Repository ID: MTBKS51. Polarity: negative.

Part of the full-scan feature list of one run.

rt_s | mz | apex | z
178 | 797.086 | 4.4e1 | -
178 | 480.984 | 1.8e1 | -
178 | 195.034 | 1.5e1 | -
178 | 474.941 | 1.3e1 | -
179 | 152.896 | 2.6e1 | -
179 | 441.983 | 1.7e1 | -
179 | 503.139 | 8.1e0 | -
179 | 101.020 | 6.2e0 | -
179 | 481.063 | 6.1e0 | -
179 | 259.016 | 2.0e1 | -
179 | 160.889 | 8.5e0 | -
180 | 355.096 | 1.1e1 | -
182 | 373.037 | 1.5e1 | -
183 | 146.939 | 9.1e0 | -
184 | 405.138 | 7.0e0 | -
185 | 479.109 | 7.1e0 | -
185 | 102.948 | 1.7e1 | -
185 | 610.132 | 1.7e1 | -
185 | 565.060 | 6.1e0 | -
187 | 879.062 | 3.1e1 | -
187 | 516.971 | 1.8e1 | -
187 | 172.830 | 7.7e0 | -
187 | 117.929 | 6.1e0 | -
188 | 841.089 | 2.9e1 | -
188 | 514.966 | 2.1e1 | -
188 | 152.896 | 1.9e1 | -
188 | 508.929 | 1.7e1 | -
188 | 206.974 | 8.1e0 | -
188 | 863.069 | 3.5e1 | -
188 | 534.955 | 2.0e1 | -
188 | 374.039 | 1.6e1 | -
189 | 418.058 | 2.5e1 | -
189 | 379.050 | 1.9e1 | -
189 | 458.043 | 1.0e1 | -
190 | 412.022 | 3.3e1 | -
190 | 113.027 | 6.1e0 | -
192 | 137.007 | 3.7e1 | -
192 | 103.921 | 1.1e1 | -
193 | 152.009 | 1.4e1 | -
193 | 109.028 | 6.1e0 | -
193 | 116.049 | 7.1e0 | -
194 | 374.034 | 1.2e1 | -
194 | 260.971 | 6.1e0 | -
194 | 628.162 | 1.4e1 | -
194 | 161.040 | 7.1e0 | -
195 | 430.130 | 3.7e1 | -
195 | 487.014 | 6.1e0 | -
195 | 193.050 | 4.4e1 | -
195 | 565.031 | 9.1e0 | -
196 | 191.042 | 2.6e1 | -
196 | 134.863 | 9.1e0 | -
196 | 209.046 | 6.1e1 | -
196 | 412.126 | 2.6e1 | -
196 | 645.092 | 2.1e1 | -
196 | 152.895 | 8.1e0 | -
196 | 554.000 | 6.1e0 | -
198 | 766.125 | 2.3e1 | -
199 | 232.059 | 2.1e1 | -
199 | 173.867 | 6.8e0 | -
199 | 137.011 | 4.7e1 | -
199 | 569.185 | 4.0e1 | -
199 | 172.042 | 1.8e1 | -
199 | 918.268 | 7.1e0 | -
200 | 116.928 | 4.3e1 | -
200 | 137.007 | 3.9e1 | -
200 | 423.023 | 8.1e0 | -
200 | 1794.658 | 8.1e0 | -
201 | 136.040 | 5.1e1 | -
201 | 250.072 | 5.1e1 | -
202 | 923.245 | 4.7e1 | 1
202 | 1085.298 | 4.3e1 | -
202 | 534.072 | 3.4e1 | -
202 | 413.998 | 2.6e1 | -
202 | 508.102 | 1.3e1 | -
203 | 1136.100 | 6.6e1 | -
203 | 642.978 | 6.6e1 | -
203 | 274.990 | 3.3e1 | -
203 | 250.846 | 9.1e0 | -
204 | 1138.105 | 4.5e1 | -
204 | 179.885 | 2.7e1 | -
204 | 446.182 | 2.6e1 | -
204 | 934.073 | 1.7e1 | -
204 | 196.885 | 1.2e1 | -
204 | 1096.019 | 8.1e0 | -
204 | 447.550 | 6.3e1 | -
204 | 950.013 | 5.3e1 | -
204 | 345.907 | 3.0e1 | -
204 | 1446.131 | 2.6e1 | -
204 | 115.920 | 1.6e1 | -
205 | 481.044 | 4.1e1 | -
205 | 226.874 | 2.5e1 | -
205 | 170.833 | 2.1e1 | -
205 | 332.008 | 1.1e1 | -
205 | 517.969 | 3.1e1 | -
206 | 652.073 | 2.9e1 | -
206 | 784.118 | 2.2e1 | -
206 | 454.060 | 8.4e0 | -
206 | 589.042 | 6.4e0 | -
207 | 530.031 | 6.9e1 | -
207 | 208.039 | 5.8e1 | -
207 | 250.074 | 3.3e1 | -
207 | 355.010 | 2.4e1 | -
207 | 484.042 | 2.2e1 | -
207 | 191.056 | 8.1e0 | -
208 | 478.086 | 4.2e1 | -
208 | 136.038 | 3.3e1 | -
208 | 483.045 | 3.0e1 | -
209 | 183.018 | 1.7e1 | -
209 | 172.834 | 1.1e1 | -
209 | 551.175 | 3.8e1 | -
209 | 102.951 | 1.4e1 | -
210 | 160.038 | 3.8e1 | -
211 | 137.008 | 4.9e1 | -
211 | 784.153 | 2.1e1 | -
211 | 135.046 | 8.1e0 | -
211 | 390.073 | 5.8e1 | -
212 | 193.050 | 1.2e1 | -
213 | 135.042 | 2.1e1 | -
213 | 448.054 | 2.7e1 | -
213 | 1216.895 | 1.0e1 | -
213 | 162.984 | 8.1e0 | -
214 | 372.044 | 3.5e1 | -
214 | 756.197 | 3.4e1 | -
214 | 183.013 | 1.2e1 | -
214 | 117.927 | 8.1e0 | -
215 | 115.920 | 1.1e1 | -
215 | 175.057 | 9.1e0 | -
215 | 103.919 | 1.4e1 | -
215 | 146.937 | 1.3e1 | -
216 | 372.035 | 3.1e1 | -
216 | 102.947 | 1.7e1 | -
216 | 444.102 | 2.5e1 | -
217 | 117.930 | 1.0e1 | -
218 | 449.048 | 1.2e1 | -
218 | 151.038 | 8.1e0 | -
219 | 116.926 | 3.7e1 | -
220 | 464.073 | 2.6e1 | -
220 | 784.146 | 1.8e1 | -
220 | 102.951 | 2.1e1 | -
221 | 683.250 | 4.8e1 | -
221 | 134.866 | 1.1e1 | -
221 | 168.842 | 9.5e0 | -
221 | 178.975 | 7.9e0 | -
221 | 530.026 | 2.2e1 | -
221 | 484.036 | 2.0e1 | -
221 | 232.040 | 1.0e1 | -
222 | 455.100 | 3.3e1 | -
222 | 575.160 | 1.7e1 | -
222 | 223.055 | 2.0e1 | -
222 | 172.830 | 1.1e1 | -
222 | 132.864 | 9.8e0 | -
222 | 306.064 | 8.1e0 | -
224 | 1133.292 | 4.2e1 | -
224 | 909.097 | 1.5e1 | -
224 | 889.116 | 1.2e1 | -
224 | 206.973 | 6.1e0 | -
225 | 802.195 | 5.9e1 | -
225 | 1133.316 | 5.5e1 | -
225 | 828.098 | 4.9e1 | -
225 | 807.198 | 4.5e1 | -
225 | 763.161 | 4.4e1 | -
225 | 938.050 | 3.4e1 | -
225 | 858.138 | 3.3e1 | -
225 | 1479.418 | 3.3e1 | -
225 | 554.043 | 1.1e1 | -
225 | 555.057 | 1.1e1 | -
225 | 1153.280 | 1.0e1 | -
225 | 884.088 | 9.4e0 | -
225 | 359.010 | 2.1e1 | -
225 | 835.120 | 1.8e1 | -
225 | 894.081 | 1.2e1 | -
225 | 862.093 | 7.1e0 | -
225 | 174.880 | 6.1e0 | -
226 | 134.864 | 1.0e1 | -
226 | 443.996 | 5.1e1 | -
227 | 116.930 | 3.2e1 | -
228 | 910.038 | 3.8e1 | -
228 | 210.899 | 1.2e1 | -
229 | 583.202 | 1.9e1 | -
229 | 172.831 | 1.5e1 | -
229 | 389.123 | 4.2e1 | -
230 | 396.171 | 6.8e1 | -
230 | 526.034 | 6.5e1 | -
230 | 485.031 | 4.4e1 | 1
230 | 524.978 | 3.5e1 | -
230 | 310.093 | 3.1e1 | -
230 | 869.170 | 5.9e1 | -
230 | 841.193 | 5.1e1 | -
230 | 823.140 | 4.1e1 | -
230 | 222.058 | 4.0e1 | -
230 | 232.039 | 3.3e1 | -
230 | 812.314 | 2.3e1 | -
231 | 191.030 | 6.9e1 | -
231 | 485.036 | 5.4e1 | 1
231 | 400.098 | 4.9e1 | -
231 | 447.048 | 4.1e1 | -
231 | 880.154 | 3.6e1 | -
231 | 970.085 | 3.0e1 | -
231 | 833.152 | 2.9e1 | -
231 | 503.045 | 2.3e1 | -
231 | 183.013 | 1.6e1 | -
231 | 563.171 | 1.4e1 | -
231 | 980.090 | 1.3e1 | -
231 | 522.978 | 5.0e1 | -
231 | 529.030 | 4.5e1 | -
231 | 484.030 | 4.3e1 | -
231 | 584.952 | 1.4e1 | -
232 | 173.079 | 2.5e1 | -
232 | 132.870 | 1.4e1 | -
232 | 649.179 | 1.3e1 | -
232 | 593.153 | 4.5e1 | -
232 | 581.186 | 3.5e1 | -
232 | 521.173 | 3.1e1 | -
233 | 447.056 | 2.4e1 | -
234 | 762.044 | 2.3e1 | -
234 | 1001.264 | 2.1e1 | -
234 | 434.216 | 2.0e1 | -
234 | 229.018 | 7.1e0 | -
235 | 877.161 | 6.4e1 | -
235 | 953.105 | 5.8e1 | -
235 | 547.030 | 3.3e1 | -
235 | 527.055 | 3.1e1 | -
235 | 152.896 | 2.5e1 | -
235 | 671.087 | 2.5e1 | -
235 | 927.142 | 2.0e1 | -
235 | 914.073 | 1.4e1 | -
235 | 344.898 | 1.4e1 | -
235 | 598.974 | 1.2e1 | -
235 | 697.099 | 1.0e1 | -
235 | 525.051 | 6.8e1 | -
235 | 1247.279 | 3.6e1 | -
235 | 954.123 | 2.7e1 | -
235 | 248.846 | 2.5e1 | -
235 | 496.070 | 2.4e1 | -
235 | 892.163 | 2.2e1 | -
235 | 498.072 | 1.6e1 | -
235 | 723.166 | 1.5e1 | -
235 | 692.921 | 1.3e1 | -
236 | 653.129 | 1.3e1 | -
237 | 610.941 | 8.4e0 | -
238 | 916.088 | 3.4e1 | -
238 | 739.222 | 2.3e1 | -
238 | 667.188 | 1.6e1 | -
238 | 577.154 | 5.5e1 | -
238 | 827.143 | 5.3e1 | -
238 | 447.046 | 3.1e1 | -
238 | 785.210 | 2.2e1 | -
238 | 232.043 | 1.7e1 | -
238 | 134.868 | 1.3e1 | -
239 | 853.161 | 6.9e1 | -
239 | 722.112 | 6.1e1 | -
239 | 535.997 | 5.8e1 | -
239 | 438.031 | 2.8e1 | -
239 | 449.034 | 2.1e1 | -
239 | 855.123 | 6.3e1 | -
239 | 530.031 | 5.1e1 | -
239 | 121.031 | 1.9e1 | -
240 | 734.141 | 6.2e1 | 1
240 | 769.212 | 4.8e1 | -
240 | 717.210 | 4.4e1 | -
240 | 191.033 | 3.5e1 | -
240 | 779.204 | 3.1e1 | -
240 | 172.829 | 1.0e1 | -
240 | 492.103 | 4.7e1 | -
240 | 428.002 | 2.1e1 | -
240 | 739.204 | 2.0e1 | -
240 | 113.023 | 8.6e0 | -
240 | 134.989 | 7.2e0 | -
241 | 829.311 | 3.8e1 | -
241 | 421.164 | 3.5e1 | -
241 | 161.043 | 3.2e1 | -
241 | 836.362 | 3.1e1 | -
241 | 494.084 | 1.3e1 | -
242 | 487.121 | 6.8e1 | -
242 | 137.006 | 3.5e1 | -
242 | 508.097 | 1.5e1 | -
242 | 992.350 | 3.9e1 | -
243 | 195.063 | 3.8e1 | -
243 | 811.303 | 1.4e1 | -
243 | 189.011 | 1.0e1 | -
243 | 748.264 | 7.1e0 | -
243 | 467.995 | 4.2e1 | -
243 | 439.038 | 1.7e1 | -
243 | 605.111 | 1.4e1 | -
244 | 785.208 | 5.7e1 | 1
244 | 498.149 | 3.9e1 | -
244 | 134.865 | 1.0e1 | -
245 | 103.919 | 1.1e1 | -
245 | 136.866 | 7.5e0 | -
245 | 519.179 | 3.5e1 | -
245 | 183.011 | 1.8e1 | -
245 | 112.988 | 6.1e0 | -
246 | 474.125 | 3.6e1 | -
246 | 447.049 | 1.5e1 | -
246 | 585.202 | 1.0e1 | -
247 | 535.181 | 2.2e1 | -
247 | 174.875 | 8.6e0 | -
247 | 493.042 | 7.1e0 | -
248 | 172.829 | 1.0e1 | -
248 | 552.171 | 1.0e1 | -
248 | 551.178 | 4.2e1 | -
248 | 295.080 | 1.4e1 | -
248 | 173.871 | 9.1e0 | -
249 | 267.088 | 2.1e1 | -
249 | 168.837 | 9.9e0 | -
249 | 116.925 | 3.7e1 | -
249 | 478.062 | 1.7e1 | -
249 | 514.205 | 1.5e1 | -
249 | 770.206 | 7.6e0 | -
250 | 461.135 | 2.5e1 | -
250 | 102.948 | 2.3e1 | -
250 | 648.164 | 2.2e1 | 2
250 | 145.926 | 8.1e0 | -
250 | 137.008 | 4.3e1 | -
250 | 1341.335 | 2.4e1 | -
250 | 756.206 | 1.6e1 | -
250 | 657.177 | 8.6e0 | -
251 | 563.098 | 4.1e1 | -
251 | 207.023 | 2.7e1 | -
251 | 468.994 | 2.5e1 | -
251 | 421.995 | 1.9e1 | -
251 | 813.306 | 7.1e0 | -
252 | 659.114 | 3.8e1 | -
252 | 115.920 | 9.5e0 | -
252 | 118.994 | 7.1e0 | -
253 | 351.151 | 2.7e1 | -
253 | 134.877 | 7.7e0 | -
254 | 117.930 | 9.9e0 | -
254 | 747.247 | 8.1e0 | -
255 | 604.077 | 1.3e1 | -
256 | 692.059 | 4.1e1 | -
256 | 501.003 | 3.5e1 | -
256 | 693.077 | 2.9e1 | -
256 | 161.040 | 2.3e1 | -
256 | 406.095 | 1.2e1 | -
256 | 383.097 | 9.1e0 | -
257 | 610.155 | 2.0e1 | -
257 | 372.036 | 1.3e1 | -
257 | 359.992 | 7.1e0 | -
257 | 690.059 | 6.3e0 | -
257 | 101.023 | 3.0e1 | -
257 | 113.023 | 1.4e1 | -
257 | 134.864 | 7.1e0 | -
258 | 235.115 | 6.2e1 | -
258 | 391.086 | 2.7e1 | -
258 | 536.955 | 1.3e1 | -
259 | 372.040 | 1.6e1 | -
259 | 145.929 | 9.1e0 | -
259 | 218.865 | 6.8e0 | -
260 | 535.188 | 4.4e1 | -
260 | 581.188 | 2.9e1 | -
260 | 146.938 | 1.6e1 | -
260 | 103.918 | 1.5e1 | -
260 | 100.925 | 6.1e0 | -
260 | 438.073 | 2.6e1 | -
261 | 513.203 | 6.3e1 | -
261 | 125.878 | 8.5e0 | -
261 | 944.346 | 2.6e1 | -
261 | 127.869 | 8.1e0 | -
262 | 754.238 | 4.4e1 | -
262 | 431.103 | 1.1e1 | -
262 | 103.921 | 1.0e1 | -
262 | 162.839 | 6.1e0 | -
263 | 480.092 | 5.9e1 | -
263 | 479.088 | 1.4e1 | -
263 | 179.052 | 8.8e0 | -
263 | 385.187 | 6.3e1 | -
264 | 530.112 | 2.6e1 | -
266 | 581.188 | 2.5e1 | -
266 | 455.092 | 7.1e0 | -
266 | 170.832 | 1.9e1 | -
266 | 125.873 | 9.1e0 | -
266 | 769.206 | 7.1e0 | -
267 | 513.201 | 6.1e0 | -
268 | 973.349 | 9.0e0 | -
268 | 218.862 | 6.1e0 | -
268 | 617.256 | 5.5e1 | -
268 | 829.307 | 4.5e1 | -
268 | 799.325 | 2.7e1 | -
268 | 146.932 | 9.1e0 | -
269 | 102.949 | 1.9e1 | -
269 | 812.292 | 9.1e0 | -
269 | 134.860 | 8.7e0 | -
270 | 152.893 | 1.9e1 | -
270 | 283.995 | 1.6e1 | -
270 | 115.923 | 1.1e1 | -
271 | 509.052 | 5.4e1 | -
271 | 548.989 | 3.8e1 | -
271 | 926.152 | 3.3e1 | -
271 | 576.974 | 3.2e1 | -
271 | 980.074 | 2.8e1 | -
271 | 525.048 | 2.6e1 | -
271 | 547.988 | 6.2e1 | -
271 | 170.837 | 2.5e1 | -
271 | 663.927 | 1.3e1 | -
272 | 400.071 | 2.7e1 | -
272 | 172.833 | 1.9e1 | -
272 | 115.917 | 1.3e1 | -
272 | 421.026 | 1.1e1 | -
272 | 196.887 | 9.1e0 | -
